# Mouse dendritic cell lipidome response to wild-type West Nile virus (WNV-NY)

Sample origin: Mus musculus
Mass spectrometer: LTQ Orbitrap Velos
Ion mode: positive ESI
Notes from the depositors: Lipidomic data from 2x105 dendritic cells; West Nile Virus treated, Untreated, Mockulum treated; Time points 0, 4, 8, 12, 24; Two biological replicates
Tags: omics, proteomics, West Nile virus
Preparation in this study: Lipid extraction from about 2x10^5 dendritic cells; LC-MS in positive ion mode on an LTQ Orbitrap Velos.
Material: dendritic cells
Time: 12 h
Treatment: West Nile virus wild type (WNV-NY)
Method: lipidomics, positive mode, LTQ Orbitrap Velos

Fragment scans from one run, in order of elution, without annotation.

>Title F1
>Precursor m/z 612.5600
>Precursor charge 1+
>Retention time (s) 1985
Peak m/z;rel. int.
331.148;43
355.109;71
356.088;75
357.108;178
369.292;84
394.196;297
471.118;691
471.769;179
472.508;107
500.330;77
552.343;80
555.396;126
556.374;999
557.269;861
594.517;118
595.417;59

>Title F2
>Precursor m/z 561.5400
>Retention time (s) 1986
Peak m/z;rel. int.
241.153;69
243.043;69
257.298;62
263.952;64
266.334;69
280.143;359
336.229;51
350.190;49
360.293;46
375.336;51
389.426;95
413.483;53
417.303;68
423.414;63
434.150;87
444.331;42
446.357;56
455.313;60
471.368;51
473.392;66
500.511;78
501.540;254
502.291;85
503.411;78
504.220;73
505.433;407
509.809;69
515.489;125
517.439;68
525.370;103
526.663;508
527.631;69
543.282;433
544.500;999
545.521;78
553.235;64

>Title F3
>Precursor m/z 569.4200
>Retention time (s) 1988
Peak m/z;rel. int.
288.242;999
428.719;96
497.446;81
513.247;108
551.431;187
552.521;113

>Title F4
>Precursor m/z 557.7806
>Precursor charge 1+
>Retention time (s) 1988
Peak m/z;rel. int.
157.156;204
242.789;208
260.982;276
282.282;364
313.122;999
314.126;282
407.445;211
432.331;195
458.910;244
510.962;233

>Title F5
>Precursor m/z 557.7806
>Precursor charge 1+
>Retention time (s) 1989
Peak m/z;rel. int.
275.095;59
276.096;47
283.227;57
294.252;116
311.299;69
313.214;450
314.133;82
369.200;53
414.432;47
417.488;122
425.479;51
437.239;58
446.747;56
457.453;49
485.650;74
492.877;79
497.290;61
501.317;116
502.128;127
505.521;96
513.419;74
521.947;100
522.690;143
523.520;136
529.555;91
539.425;125
540.547;999
541.627;244
542.800;40
549.358;318

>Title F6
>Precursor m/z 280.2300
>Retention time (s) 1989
Peak m/z;rel. int.
95.087;104
97.102;55
109.103;122
114.093;60
121.103;53
123.118;80
128.108;74
133.103;49
135.118;75
137.134;69
142.124;65
149.134;67
151.150;63
156.140;61
161.135;63
163.150;59
165.166;90
170.156;60
175.150;48
179.181;67
184.172;47
221.229;55
245.229;631
263.240;999

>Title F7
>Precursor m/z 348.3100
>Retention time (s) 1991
Peak m/z;rel. int.
106.951;776
165.127;842
169.904;867
205.156;751
245.230;999
307.381;808
316.131;824
323.714;778

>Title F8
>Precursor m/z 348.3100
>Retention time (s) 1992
Peak m/z;rel. int.
86.056;82
95.091;79
123.035;71
127.897;41
133.117;86
142.174;113
152.175;304
180.194;70
182.213;91
188.224;58
189.201;160
191.180;150
205.244;40
213.147;56
221.259;192
222.205;111
229.122;91
235.121;145
236.253;56
284.724;104
286.349;55
288.288;67
292.326;264
303.349;89
304.347;462
312.990;203
321.168;57
330.248;741
331.406;999

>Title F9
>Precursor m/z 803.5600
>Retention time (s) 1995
Peak m/z;rel. int.
104.997;124
184.074;328
208.957;156
217.262;167
219.177;999
220.180;956
258.905;178
275.937;144
388.911;138
389.993;169
397.898;137
485.592;165
748.289;157

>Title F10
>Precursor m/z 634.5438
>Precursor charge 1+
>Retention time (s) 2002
Peak m/z;rel. int.
170.179;52
282.172;69
304.332;61
325.327;51
335.257;43
352.267;81
353.142;214
369.222;50
379.454;50
398.279;69
416.165;193
428.326;51
429.235;97
432.268;56
439.674;50
493.653;353
503.517;48
514.434;61
523.209;52
537.507;49
552.977;62
567.100;54
574.380;43
577.407;80
578.363;178
579.327;325
598.267;110
599.376;71
603.465;77
606.447;47
612.284;47
616.609;229
617.375;999
618.360;190
619.118;62
627.224;42

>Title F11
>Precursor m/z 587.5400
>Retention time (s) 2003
Peak m/z;rel. int.
172.055;58
268.248;65
280.264;61
282.231;62
306.002;360
307.174;64
311.227;66
331.214;62
349.343;70
370.229;349
375.110;661
376.189;186
400.455;65
411.005;117
431.343;174
440.490;96
445.425;94
446.434;870
447.428;405
504.273;65
515.386;59
520.862;89
528.215;77
530.411;79
531.466;169
532.326;196
537.039;69
541.491;66
543.372;55
551.439;179
555.280;75
564.345;63
569.361;999
570.425;444
571.296;78
578.450;113

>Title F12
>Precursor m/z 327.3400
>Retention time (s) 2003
Peak m/z;rel. int.
92.902;77
98.985;999
100.076;94
104.103;86
111.119;100
123.118;96
128.935;92
139.816;89
146.898;93
174.994;358
282.290;371
310.309;353
327.343;457

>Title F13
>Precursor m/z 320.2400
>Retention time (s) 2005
Peak m/z;rel. int.
109.107;54
122.161;49
125.072;67
134.143;98
135.012;124
137.177;129
147.117;350
150.884;161
152.154;57
179.152;108
180.841;74
222.132;181
223.030;656
232.185;44
236.107;135
238.188;127
249.300;122
250.188;93
254.844;162
262.117;88
264.035;999
265.096;191
293.083;48
302.296;952

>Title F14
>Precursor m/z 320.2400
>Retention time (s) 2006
Peak m/z;rel. int.
82.091;49
107.137;51
121.001;69
124.085;153
136.117;148
140.106;72
147.105;161
175.017;235
184.143;65
193.212;135
197.136;50
219.198;115
222.987;383
249.274;73
250.189;118
257.122;40
263.120;315
264.104;764
265.987;79
275.792;49
279.217;226
285.281;92
302.286;999
303.273;346
311.066;289
317.330;69
318.155;150

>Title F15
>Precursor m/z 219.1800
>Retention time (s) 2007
Peak m/z;rel. int.
95.017;58
107.130;442
121.080;999
135.054;873
141.097;59
145.045;41
149.142;869
163.191;691
177.168;436
191.240;135
199.015;44

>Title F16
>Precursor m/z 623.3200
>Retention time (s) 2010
Peak m/z;rel. int.
215.127;48
241.138;48
242.200;51
271.189;72
272.243;94
273.204;52
279.117;56
280.128;58
296.103;40
321.089;48
335.191;59
336.216;108
337.208;90
351.267;48
352.186;71
361.188;42
377.112;70
378.164;91
417.173;207
433.201;508
434.185;737
435.190;251
453.182;46
454.179;79
455.212;44
509.334;67
510.244;280
511.252;420
565.320;41
566.323;378
567.314;999
605.518;55

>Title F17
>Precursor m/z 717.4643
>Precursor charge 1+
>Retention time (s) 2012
Peak m/z;rel. int.
191.128;66
436.296;41
576.658;92
644.277;281
661.413;43
700.279;999

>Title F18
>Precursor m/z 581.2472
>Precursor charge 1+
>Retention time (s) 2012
Peak m/z;rel. int.
147.118;250
189.166;41
239.049;182
295.113;61
337.027;999
393.091;902
469.123;391
525.186;889
581.249;615

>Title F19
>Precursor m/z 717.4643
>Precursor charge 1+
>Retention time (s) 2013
Peak m/z;rel. int.
191.043;83
532.224;58
576.299;62
644.383;247
661.473;61
698.873;44
700.363;999

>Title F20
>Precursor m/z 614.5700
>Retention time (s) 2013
Peak m/z;rel. int.
132.859;54
154.124;148
166.124;421
183.151;999
215.945;60
337.868;74
355.085;79
364.903;58
370.192;77
400.294;62
406.869;76
502.258;135
506.823;63
558.203;95
578.240;72
598.275;186

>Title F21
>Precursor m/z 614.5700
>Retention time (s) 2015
Peak m/z;rel. int.
183.214;272
265.225;64
282.318;611
313.314;82
315.291;57
327.299;104
332.272;65
333.283;311
334.273;63
340.153;60
346.226;105
358.139;108
359.165;108
370.231;56
426.415;101
468.488;88
473.986;939
477.423;79
480.514;78
482.236;82
485.355;88
502.163;70
516.512;57
554.419;66
557.276;105
558.379;429
559.368;144
561.305;68
566.859;118
571.361;59
573.351;73
579.507;144
596.400;467
597.415;499
598.345;999
605.887;174

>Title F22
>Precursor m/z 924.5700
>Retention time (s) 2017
Peak m/z;rel. int.
333.119;46
643.377;999
706.593;53
784.425;81
883.312;53
888.847;71
906.600;126
907.864;120

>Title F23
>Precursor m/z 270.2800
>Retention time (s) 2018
Peak m/z;rel. int.
149.191;43
158.099;999
159.025;41
170.221;44
214.112;51
215.129;82
228.127;50
234.200;85
235.213;40
252.261;338
253.193;163
261.092;49

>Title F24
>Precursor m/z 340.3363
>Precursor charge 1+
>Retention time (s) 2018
Peak m/z;rel. int.
95.086;261
109.102;265
121.102;157
123.119;171
131.148;132
154.909;153
183.879;125
186.024;477
188.792;139
190.019;154
200.038;226
214.055;171
276.205;108
322.312;999
324.990;323

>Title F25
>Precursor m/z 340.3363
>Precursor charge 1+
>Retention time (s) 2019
Peak m/z;rel. int.
269.199;999
287.327;40
305.374;42
322.313;130
323.327;579

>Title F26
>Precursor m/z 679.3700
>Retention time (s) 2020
Peak m/z;rel. int.
184.041;59
397.322;73
398.182;999
419.270;44
539.020;78
605.575;42
608.707;43
619.593;43
620.609;42
621.439;41
623.410;84
635.151;43
661.591;348
662.539;95

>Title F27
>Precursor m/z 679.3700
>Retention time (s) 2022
Peak m/z;rel. int.
183.991;81
185.045;79
277.224;44
292.197;60
309.253;80
323.347;47
365.275;41
367.234;68
398.180;999
449.343;54
451.467;82
472.426;46
537.846;80
538.454;128
605.612;77
619.435;62
623.403;115
647.295;50
649.697;53
656.201;52
661.575;304
662.611;72
670.591;104

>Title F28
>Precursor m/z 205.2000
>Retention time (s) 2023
Peak m/z;rel. int.
107.125;305
121.126;733
123.088;305
135.069;999
149.137;790
163.194;420
187.130;73

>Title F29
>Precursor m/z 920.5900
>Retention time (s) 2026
Peak m/z;rel. int.
582.326;47
583.389;47
637.354;236
638.383;999
639.380;849

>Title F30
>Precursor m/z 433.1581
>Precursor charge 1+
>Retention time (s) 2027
Peak m/z;rel. int.
91.055;45
98.985;75
133.103;38
147.118;651
151.017;67
159.022;35
159.082;54
161.134;76
163.017;67
189.166;51
215.145;89
223.054;141
226.989;48
241.065;32
245.000;771
271.209;31
279.117;65
321.032;229
377.095;292
433.159;999

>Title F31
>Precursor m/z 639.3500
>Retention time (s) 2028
Peak m/z;rel. int.
526.189;65
527.191;174
582.251;215
583.255;999

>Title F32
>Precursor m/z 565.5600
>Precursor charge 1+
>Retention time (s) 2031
Peak m/z;rel. int.
266.245;45
282.240;548
283.252;999
284.221;519
509.191;118

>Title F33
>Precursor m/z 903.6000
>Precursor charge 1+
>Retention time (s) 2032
Peak m/z;rel. int.
339.365;194
362.027;150
395.277;110
550.250;864
551.332;701
577.755;282
599.455;489
603.710;470
604.684;745
606.840;239
618.718;112
621.430;588
622.546;999
623.760;713
724.199;177
791.462;110
817.717;114
873.355;160
885.341;271
886.651;116
894.190;426

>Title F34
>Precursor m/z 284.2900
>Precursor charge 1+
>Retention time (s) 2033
Peak m/z;rel. int.
247.203;64
249.222;598
266.259;138
267.224;999

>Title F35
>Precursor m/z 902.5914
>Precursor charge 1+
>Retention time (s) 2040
Peak m/z;rel. int.
243.293;131
369.233;118
485.711;72
550.186;732
603.681;335
616.382;166
621.007;224
621.636;999
694.577;49
717.839;108
790.180;101
815.668;95
846.332;96
847.421;164
878.335;108
884.896;259
886.109;201

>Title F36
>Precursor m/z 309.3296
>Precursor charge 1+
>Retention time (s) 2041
Peak m/z;rel. int.
123.037;32
151.177;11
155.115;15
169.155;19
175.062;23
183.120;18
193.104;16
199.181;18
212.213;16
233.255;19
239.161;11
253.234;13
263.235;27
265.316;27
267.321;12
273.240;48
277.199;13
282.158;19
291.299;269
292.310;47
309.327;999

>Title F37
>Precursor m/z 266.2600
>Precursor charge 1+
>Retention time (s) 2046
Peak m/z;rel. int.
81.064;79
83.093;59
95.103;121
97.092;87
110.077;45
111.086;81
123.164;73
125.167;52
135.010;78
135.998;43
137.115;55
138.111;49
149.196;91
150.166;50
151.091;94
164.109;52
165.103;70
177.209;46
191.169;58
247.205;597
248.224;999

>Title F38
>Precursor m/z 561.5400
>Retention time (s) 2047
Peak m/z;rel. int.
245.177;86
263.248;116
280.218;895
282.266;424
411.677;49
432.139;47
457.453;204
499.550;56
501.566;104
505.272;85
509.345;46
515.454;44
517.420;53
525.545;99
526.594;302
543.528;406
544.567;999

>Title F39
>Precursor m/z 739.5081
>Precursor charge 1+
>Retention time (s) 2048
Peak m/z;rel. int.
219.107;262
303.128;150
521.323;999
721.512;68

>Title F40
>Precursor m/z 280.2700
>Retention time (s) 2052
Peak m/z;rel. int.
95.087;51
97.102;23
109.102;50
114.093;32
121.103;26
123.118;39
128.108;33
133.103;19
135.118;29
137.134;28
142.124;33
147.118;22
149.134;31
151.150;29
156.140;24
161.134;24
163.150;29
165.166;41
170.156;26
175.150;23
179.182;33
184.171;22
198.188;20
221.229;21
245.229;271
263.240;427
280.267;999
